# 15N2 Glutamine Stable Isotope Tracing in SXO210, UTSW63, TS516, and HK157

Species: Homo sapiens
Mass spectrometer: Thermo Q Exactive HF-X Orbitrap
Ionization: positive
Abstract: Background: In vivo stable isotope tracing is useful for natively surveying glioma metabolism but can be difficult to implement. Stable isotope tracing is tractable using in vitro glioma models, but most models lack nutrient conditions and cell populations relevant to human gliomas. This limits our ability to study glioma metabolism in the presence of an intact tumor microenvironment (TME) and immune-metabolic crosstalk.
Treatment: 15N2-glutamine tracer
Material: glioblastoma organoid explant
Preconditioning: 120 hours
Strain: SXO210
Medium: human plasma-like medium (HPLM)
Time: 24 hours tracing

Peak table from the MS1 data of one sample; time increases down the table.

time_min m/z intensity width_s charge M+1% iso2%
10.66 113.107 4.5e4 8 - - -
10.66 414.784 4.0e4 5 - - -
10.66 344.227 3.9e4 17 - - -
10.66 300.843 3.9e4 8 - - -
10.66 318.300 3.4e4 9 - - -
10.66 304.299 3.4e4 26 - - -
10.68 196.868 1.2e5 12 - - -
10.68 225.207 9.3e4 17 - - -
10.68 209.013 3.8e4 3 - - -
10.68 144.102 3.8e4 30 - - -
10.68 85.076 3.8e4 31 - - -
10.70 91.054 2.4e5 36 - - -
10.70 117.102 7.7e4 48 - - -
10.70 213.159 6.8e4 105 - - -
10.70 291.081 5.1e4 7 - - -
10.70 329.037 4.6e4 6 - - -
10.70 178.035 3.9e4 8 - - -
10.70 391.283 3.4e4 46 - - -
10.72 313.063 6.7e4 8 - - -
10.72 225.205 6.4e4 17 - - -
10.72 94.065 6.1e4 18 - - -
10.72 169.133 6.1e4 14 - - -
10.74 118.110 4.1e4 65 - - -
10.74 122.088 3.5e4 26 - - -
10.80 299.061 4.5e4 26 - - -
10.80 112.050 4.1e4 18 - - -
10.80 157.133 4.1e4 26 - - -
10.80 304.899 4.1e4 7 - - -
10.82 122.079 1.0e5 12 - - -
10.82 94.930 9.6e4 5 - - -
10.82 136.087 7.0e4 12 - - -
10.82 137.101 4.4e4 22 - - -
10.84 74.097 1.1e6 35 - - -
10.84 124.087 3.4e5 9 - - -
10.84 210.997 1.7e5 40 - - -
10.84 212.089 7.0e4 14 - - -
10.84 452.880 3.4e4 20 - - -
10.86 170.129 6.7e4 11 - - -
10.86 468.853 3.8e4 8 - - -
10.88 144.982 1.2e6 43 - - -
